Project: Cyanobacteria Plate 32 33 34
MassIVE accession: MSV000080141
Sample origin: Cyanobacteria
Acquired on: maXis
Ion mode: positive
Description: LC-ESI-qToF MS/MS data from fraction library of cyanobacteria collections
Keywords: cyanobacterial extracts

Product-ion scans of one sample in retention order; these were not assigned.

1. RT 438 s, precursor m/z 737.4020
Mass: 737.399 735.385 734.442 287.146 215.091 199.094 186.083 171.063 156.074 155.070
RA: 9999 612 555 1188 848 792 648 797 920 555

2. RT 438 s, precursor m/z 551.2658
Mass: 551.267 533.260 523.267 522.224 464.209 463.208 461.233 449.200 434.235 254.101
RA: 9999 733 1207 582 954 1788 1700 708 588 1283

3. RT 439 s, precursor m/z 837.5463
Mass: 837.547 589.371 588.374 477.350 475.291 364.263 363.261 362.202 251.185 250.183
RA: 9999 74 218 68 71 63 61 77 69 125

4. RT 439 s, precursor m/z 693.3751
Mass: 693.377 690.432 672.388 589.319 428.210 243.120 215.087 171.064 155.068 127.038
RA: 9999 572 515 384 401 499 339 671 1333 1047

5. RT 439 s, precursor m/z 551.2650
Mass: 551.263 549.240 533.280 523.266 505.253 464.210 463.212 461.236 449.199 405.198
RA: 9999 722 640 727 646 669 1892 1909 774 669

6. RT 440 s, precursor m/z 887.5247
Mass: 887.525 885.477 883.476 226.114 123.082
RA: 9999 610 516 664 879

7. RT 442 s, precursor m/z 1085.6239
Mass: 1085.622 741.544 483.356
RA: 9999 630 665

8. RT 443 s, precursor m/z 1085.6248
Mass: 1085.624 1083.735 615.418
RA: 9999 356 497

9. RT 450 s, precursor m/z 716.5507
Mass: 716.553 713.438 505.316 504.306 503.305 321.250 177.110 134.089 133.086 131.070
RA: 9999 404 508 873 4782 470 603 399 1842 888

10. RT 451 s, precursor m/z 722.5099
Mass: 722.511 719.566 513.396 287.201
RA: 9999 667 375 562

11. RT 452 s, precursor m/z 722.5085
Mass: 722.511 719.466 718.546 505.306 374.294 373.199 313.281 133.086
RA: 9999 735 697 683 480 953 780 488

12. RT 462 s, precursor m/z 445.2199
Mass: 445.220 443.333 141.051
RA: 9999 1312 294

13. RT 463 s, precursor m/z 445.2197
Mass: 445.218 443.336 429.364 141.056
RA: 9999 1562 725 725

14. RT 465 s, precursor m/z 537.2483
Mass: 537.248 535.327 524.415 509.259 328.208 327.202 239.150 221.138 177.115 133.087
RA: 1359 745 399 464 806 9999 368 478 1122 740

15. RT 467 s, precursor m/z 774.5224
Mass: 774.520 770.505 197.134 186.145 144.135 133.103
RA: 9999 2860 1947 2094 3334 3039

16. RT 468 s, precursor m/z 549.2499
Mass: 549.249 547.412 546.406 522.250 521.254 493.262 476.220 448.223 421.241 299.187
RA: 9999 1290 2315 1050 1001 1290 1122 841 1571 978

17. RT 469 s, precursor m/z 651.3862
Mass: 651.382 565.224 503.208 488.482 487.471 470.460 451.453 433.435 228.162 123.117
RA: 9999 511 650 743 1780 643 588 967 704 944

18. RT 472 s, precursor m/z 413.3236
Mass: 413.322 396.371 395.367 199.147 159.118
RA: 9999 583 1302 842 1330

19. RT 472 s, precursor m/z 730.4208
Mass: 730.423 726.482 150.061
RA: 9999 2163 1396

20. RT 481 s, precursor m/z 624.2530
Mass: 624.253 622.236 622.028 563.226 540.001 537.244 536.242 491.205 331.952 289.939
RA: 4104 891 9999 967 1579 1022 2398 2544 837 832

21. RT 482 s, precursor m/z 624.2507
Mass: 624.255 622.029 558.019 540.003 537.242 536.240 491.207 475.991 455.987 393.973
RA: 1909 9999 894 1222 1456 1291 1500 737 1011 686

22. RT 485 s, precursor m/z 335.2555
Mass: 335.255 333.233 107.087
RA: 9999 330 445

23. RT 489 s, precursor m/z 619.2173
Mass: 619.218 558.019 540.005 534.229 500.212 477.990 475.988 474.240 473.233 472.222
RA: 9999 5219 7768 5292 4951 4289 7280 7450 5688 4216

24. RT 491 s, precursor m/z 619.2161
Mass: 619.220 540.008 498.200 477.988 474.241 473.221 472.225 393.971 351.958 309.953
RA: 9999 6474 4982 7016 9149 9760 5390 6371 4848 5561

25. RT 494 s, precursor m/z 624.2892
Mass: 624.288 622.029 605.272 559.231 551.262 550.254 533.250 531.238 503.243 477.228
RA: 9999 7979 2224 3424 3514 4121 1677 3648 2854 1530

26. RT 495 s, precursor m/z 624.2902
Mass: 624.290 622.029 605.275 559.232 551.263 550.256 549.250 531.239 503.244 477.227
RA: 9999 1786 1862 2439 3060 3124 1399 3201 2067 1464

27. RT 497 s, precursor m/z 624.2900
Mass: 624.289 622.027 605.275 559.234 551.261 550.257 549.249 531.239 521.253 515.242
RA: 9999 4062 1956 2481 3140 2542 1439 3063 1374 1580

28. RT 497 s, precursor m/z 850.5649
Mass: 850.566 833.560 832.553 814.552 529.403 364.120 313.271 311.255 217.160 191.178
RA: 9999 462 448 629 395 477 601 381 500 462

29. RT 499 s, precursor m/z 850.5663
Mass: 850.568 848.493 833.556 832.553 439.298 438.290 437.287 364.129 322.111 304.105
RA: 9999 631 679 1417 566 2358 6249 685 965 566

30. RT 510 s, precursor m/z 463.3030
Mass: 463.304 363.293
RA: 9999 542

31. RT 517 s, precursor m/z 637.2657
Mass: 637.265 563.231 552.265 551.258 550.257 535.233 505.258 501.225 492.247 491.242
RA: 9999 1089 845 2330 6606 1207 677 886 1305 2978

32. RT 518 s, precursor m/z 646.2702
Mass: 646.273 627.251 582.218 581.218 555.236 538.226 537.225 533.257 530.260 522.199
RA: 9999 1184 1751 2116 1724 3526 9745 1045 984 1184

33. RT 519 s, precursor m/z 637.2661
Mass: 637.265 635.250 563.229 551.262 550.257 548.241 535.231 501.228 492.245 491.243
RA: 9999 820 706 2027 5439 557 573 676 801 2082

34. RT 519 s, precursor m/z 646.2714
Mass: 646.271 628.261 627.256 601.280 581.218 556.237 555.235 539.232 538.229 537.227
RA: 9999 608 1097 828 1217 708 1010 595 3159 7074

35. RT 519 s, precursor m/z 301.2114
Mass: 301.212 276.261 275.258 259.255 258.250 257.247 241.238 240.240 239.239 103.076
RA: 9999 2025 657 1410 8554 3032 875 2827 509 514

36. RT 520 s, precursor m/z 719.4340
Mass: 719.431 717.540 560.434 498.311 497.384 497.310 408.210 314.270 313.272 145.050
RA: 9999 586 523 586 531 2954 703 773 1758 773

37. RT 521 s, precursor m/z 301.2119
Mass: 301.212 276.262 275.257 259.254 258.251 257.246 240.239 239.236 222.230 103.078
RA: 9999 1124 558 1528 7280 3064 1760 887 764 502

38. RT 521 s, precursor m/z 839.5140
Mass: 837.501 806.510 805.507 751.426 569.328 497.307 365.230 331.187 314.277 313.272
RA: 6836 4048 9999 3703 4993 9767 5092 3962 3776 7539

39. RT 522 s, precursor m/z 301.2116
Mass: 301.211 276.265 275.259 259.252 258.251 257.248 240.240 239.231 123.115 118.093
RA: 9999 1931 425 404 4558 1531 1167 540 404 487

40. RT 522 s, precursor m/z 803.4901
Mass: 803.488 801.475 701.384 673.355 497.306 493.275 329.170 315.107 313.271 277.176
RA: 9999 2500 1260 754 785 609 601 970 2036 709

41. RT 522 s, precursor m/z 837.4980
Mass: 837.502 835.498 834.481 833.479 805.503 693.424 639.398 497.305 365.225 313.276
RA: 5434 9999 3752 4189 3776 2154 2614 7118 2553 3571

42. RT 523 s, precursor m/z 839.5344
Mass: 839.546 837.501 836.503 806.497 805.509 639.367 498.310 497.312 365.232 315.104
RA: 9999 3217 2849 1349 1755 3278 1477 3518 1590 1304

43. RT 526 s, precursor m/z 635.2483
Mass: 635.250 550.249 549.247 548.241 504.251 503.243 501.220 500.218 499.215 473.233
RA: 9999 1278 1675 3901 2064 2064 2073 3916 3545 1278

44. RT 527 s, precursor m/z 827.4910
Mass: 827.491 825.476 824.515 823.507 781.448 701.413 699.377 659.379 620.325 495.294
RA: 9999 1293 1904 1525 1161 1022 1169 1076 1022 1532

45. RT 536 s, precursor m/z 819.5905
Mass: 819.591 587.466 569.337 497.309 465.360 347.183 314.277 313.272 201.165 200.165
RA: 2795 897 975 1398 1133 1037 1177 2531 1494 9999

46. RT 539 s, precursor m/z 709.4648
Mass: 709.464 707.465 667.415 477.322 347.180 346.183 314.278 313.274 217.154 215.147
RA: 9999 192 421 145 275 473 240 324 159 180

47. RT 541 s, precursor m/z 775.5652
Mass: 775.562 758.536 637.357 611.458 559.432 312.256 311.255 201.169 200.164 156.137
RA: 2776 2085 1654 633 539 740 1143 2055 9999 856

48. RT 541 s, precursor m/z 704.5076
Mass: 704.509 545.416 225.162 195.112 183.117 161.136 151.081 135.115 109.103 107.081
RA: 9999 998 823 1105 1483 1182 775 1066 1250 1075

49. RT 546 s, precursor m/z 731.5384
Mass: 731.532 714.516 201.169 200.164 156.138 147.079
RA: 3574 1181 1597 9999 1400 568

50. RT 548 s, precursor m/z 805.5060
Mass: 805.505 803.488 677.390 549.270 498.314 497.309 331.186 313.274 239.236 184.078
RA: 9999 861 353 550 516 1525 1211 439 464 351

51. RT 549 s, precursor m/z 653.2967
Mass: 653.297 621.260 566.246 565.245 521.251 503.242 480.252 479.245 466.227 465.227
RA: 9999 640 2634 6469 776 659 552 1195 495 1842

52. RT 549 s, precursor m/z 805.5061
Mass: 805.506 803.492 757.441 605.486 549.273 498.313 497.308 331.189 314.271 313.272
RA: 9999 983 320 366 442 1025 1742 1833 511 1044

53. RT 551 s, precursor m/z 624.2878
Mass: 624.291 622.028 552.267 551.259 550.256 540.004 521.210 478.233 477.227 331.951
RA: 6615 9999 966 1978 4638 1176 949 1069 2023 1136

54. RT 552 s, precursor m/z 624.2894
Mass: 624.289 622.029 552.261 551.260 550.255 540.003 535.232 478.233 477.225 435.214
RA: 9636 9224 2001 5756 9999 1486 1365 1993 2195 1401

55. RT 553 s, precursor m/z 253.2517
Mass: 186.107 173.100 172.097
RA: 905 2387 9999

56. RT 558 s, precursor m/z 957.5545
Mass: 957.552 955.559 953.587 705.339 656.336 655.325 612.475 523.319 310.245 309.244
RA: 9999 726 924 1615 986 2060 1020 917 1431 2176

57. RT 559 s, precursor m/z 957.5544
Mass: 957.554 795.499 706.345 705.345 656.332 655.329 359.264 347.100 310.247 309.242
RA: 9999 553 483 688 1229 1857 387 379 1108 1706

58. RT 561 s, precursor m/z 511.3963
Mass: 511.397 508.567
RA: 9999 381

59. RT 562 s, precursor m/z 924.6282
Mass: 924.615 739.460 217.142 216.142
RA: 989 354 1363 9999

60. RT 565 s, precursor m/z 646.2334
Mass: 646.232 644.235 643.233 627.221 626.225 625.219 593.191 565.202 520.192 519.196
RA: 3549 8271 9999 1548 1532 2649 2127 2048 1148 2649

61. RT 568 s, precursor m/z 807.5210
Mass: 807.521 805.507 497.310 497.232 314.275 301.086 278.188 277.179 234.156 233.153
RA: 9999 6303 2798 908 882 882 882 1445 958 3874

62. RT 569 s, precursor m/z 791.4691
Mass: 791.469 789.511 544.294 543.294 490.248 489.244 373.177 359.259 313.271 305.208
RA: 9999 1871 1500 1878 903 3161 1000 936 1048 1299

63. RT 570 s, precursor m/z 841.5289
Mass: 841.529 839.485 651.403 625.396 231.173 219.138 218.137 217.146 216.140 147.112
RA: 9999 1097 3789 1661 1129 1151 2726 1748 8308 1043

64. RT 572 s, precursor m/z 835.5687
Mass: 835.573 832.514 831.515 313.276 233.184 218.139 217.145 216.142 184.073 160.079
RA: 1349 230 198 196 242 210 1313 9999 269 370

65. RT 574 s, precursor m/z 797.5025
Mass: 797.504 607.384 587.465 581.365 331.227 313.273 311.256 218.136 217.148 216.141
RA: 9999 4366 2604 2381 1697 3448 1751 2166 2582 3126

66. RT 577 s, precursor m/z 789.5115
Mass: 789.509 787.492 533.270 498.313 497.308 495.284 313.271 217.144 216.142 161.131
RA: 9999 795 1454 722 2081 669 1433 1632 8891 857

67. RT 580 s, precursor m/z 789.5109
Mass: 789.511 787.495 534.276 533.271 531.255 498.311 497.308 313.273 216.143 109.101
RA: 9999 3413 421 965 403 899 3100 618 542 395

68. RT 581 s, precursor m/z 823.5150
Mass: 823.516 821.531 821.489 654.395 567.277 498.309 497.306 349.194 313.270 277.179
RA: 9999 729 551 517 2154 589 1401 1744 652 840

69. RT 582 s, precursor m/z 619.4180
Mass: 619.416 558.011 540.003 477.994 475.995 455.988 393.973 351.961 337.163 289.953
RA: 9999 892 1579 1000 820 753 1344 723 765 699

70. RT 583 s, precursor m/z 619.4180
Mass: 619.415 617.402 558.015 540.007 477.981 475.994 455.987 393.971 337.162 99.998
RA: 9999 1482 2059 2059 1938 3247 3181 4411 1383 1177

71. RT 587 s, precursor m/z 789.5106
Mass: 789.512 787.494 616.553 533.269 531.256 498.311 497.309 313.275 313.176 216.141
RA: 9999 8905 592 841 886 2001 4565 817 1073 1066

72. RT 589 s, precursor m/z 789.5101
Mass: 789.506 787.495 533.269 532.257 498.309 497.307 475.327 313.275 313.180 216.142
RA: 9999 9657 862 944 917 4116 851 1188 1323 1394

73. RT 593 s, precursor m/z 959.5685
Mass: 959.567 956.549 794.497 658.349 657.347 655.330 613.479 312.265 311.255 309.245
RA: 9999 795 938 879 1327 1243 1277 2012 2071 879

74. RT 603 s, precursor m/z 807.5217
Mass: 807.523 805.503 789.507 720.437 719.434 569.332 498.311 497.309 313.274 301.085
RA: 9999 1126 1089 2041 5678 2282 948 2783 1827 1040

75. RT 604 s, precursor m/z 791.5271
Mass: 791.529 789.569 789.507 788.491 787.492 535.289 498.313 497.310 313.272 311.257
RA: 9999 727 2071 723 629 851 1059 1957 2250 629

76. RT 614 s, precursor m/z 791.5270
Mass: 791.526 789.508 611.468 590.491 535.290 498.308 497.307 315.193 314.276 313.273
RA: 9999 4443 593 619 778 994 1798 1629 534 1412

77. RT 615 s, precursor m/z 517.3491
Mass: 517.349 515.426 514.419 387.286 172.100 153.053 137.137
RA: 9999 230 677 258 194 1256 338

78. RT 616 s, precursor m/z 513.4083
Mass: 513.409 493.438 277.263 188.876 165.165 153.054 125.133 111.116 109.102 97.102
RA: 9999 671 727 741 839 1581 518 637 811 860

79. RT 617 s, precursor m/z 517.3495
Mass: 517.350 387.288 153.053
RA: 9999 439 1756

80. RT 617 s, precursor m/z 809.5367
Mass: 809.536 807.521 722.450 641.374 640.374 639.370 569.328 498.311 497.308 313.275
RA: 9486 9999 1178 1245 2610 8886 1942 1016 3217 1905

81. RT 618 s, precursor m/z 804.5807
Mass: 640.377 639.371 591.502 589.482 497.306 333.242 314.279 313.274 259.203 163.150
RA: 2379 9599 3908 2070 3191 2267 2481 9999 1698 2248

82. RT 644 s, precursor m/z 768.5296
Mass: 709.478 550.357 549.359 469.285 423.269 311.258 286.245 285.241 261.223 211.203
RA: 1793 2807 1676 4016 1852 2846 1695 9999 2106 1715

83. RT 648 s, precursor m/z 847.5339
Mass: 847.535 665.442 607.390 563.401 545.303 543.287 174.076 161.115 157.122 117.092
RA: 9999 827 775 827 2191 2966 864 1006 812 820

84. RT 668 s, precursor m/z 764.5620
Mass: 764.562 761.434 737.506 621.400 593.383 535.337 482.306 468.301 447.285 311.258
RA: 9999 727 559 593 754 653 666 713 687 1400

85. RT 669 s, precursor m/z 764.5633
Mass: 764.562 761.525 608.404 589.479 483.310 445.277 333.240 175.130 155.107 115.075
RA: 9999 511 576 712 436 506 451 481 491 466

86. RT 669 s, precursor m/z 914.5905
Mass: 914.587 912.555 911.553 910.552 752.545 659.355 657.339 632.256 631.247 537.217
RA: 9999 1061 2736 3850 1189 1781 2827 1342 1068 1152

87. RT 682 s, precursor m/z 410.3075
Mass: 410.308 112.024
RA: 9999 831

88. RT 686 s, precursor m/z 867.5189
Mass: 800.540 799.532 594.277 593.275 592.267 534.259 533.323 533.254 531.233 497.305
RA: 447 1122 1332 9999 4936 965 308 4897 303 299

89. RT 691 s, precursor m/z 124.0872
Mass: 124.087 107.061
RA: 9999 424

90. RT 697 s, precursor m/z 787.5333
Mass: 787.532 665.433 520.292 519.296 510.309 509.307 447.289 251.238 124.085 115.075
RA: 9999 518 388 475 866 2514 493 641 417 449

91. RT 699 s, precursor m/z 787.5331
Mass: 787.532 665.445 621.422 619.398 519.304 510.313 509.308 460.307 433.290 336.259
RA: 9999 892 983 869 922 1417 2378 808 1059 854

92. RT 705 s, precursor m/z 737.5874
Mass: 737.588 734.580 419.259 297.275
RA: 9999 691 806 491

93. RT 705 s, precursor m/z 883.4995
Mass: 883.498 609.271 608.258 605.273 592.267 591.259 559.231 549.248 531.242 503.245
RA: 2204 4609 1846 2563 1709 9999 4262 3112 5019 2120

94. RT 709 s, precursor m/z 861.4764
Mass: 861.473 859.688 859.463 767.500 757.593 605.232 585.238 584.250 583.250 579.343
RA: 9999 1087 1535 896 755 2041 996 697 1726 796

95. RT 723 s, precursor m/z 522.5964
Mass: 522.595 270.315
RA: 9999 1059

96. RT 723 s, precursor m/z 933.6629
Mass: 933.662 931.465 930.716 929.718 862.478 861.485 607.400 310.280 309.278 277.217
RA: 9999 686 582 1227 818 1170 576 1245 1878 657

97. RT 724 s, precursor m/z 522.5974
Mass: 522.597 522.208
RA: 9999 701

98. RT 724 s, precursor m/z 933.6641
Mass: 933.665 929.707 929.465 863.480 862.492 725.528 533.349 310.282 309.277 117.092
RA: 9999 1832 893 1268 877 713 916 1417 2247 767

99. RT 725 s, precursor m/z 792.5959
Mass: 792.596 790.477 789.477 781.646 727.518 726.518 725.517 497.320 267.839 175.136
RA: 9999 1178 1190 753 680 1603 2744 880 929 649

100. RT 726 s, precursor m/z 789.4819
Mass: 789.478 787.564 726.537 725.520 621.415 564.468 563.459 505.314 249.014 124.089
RA: 8564 6757 3208 9999 3379 4641 4470 3037 3003 3413
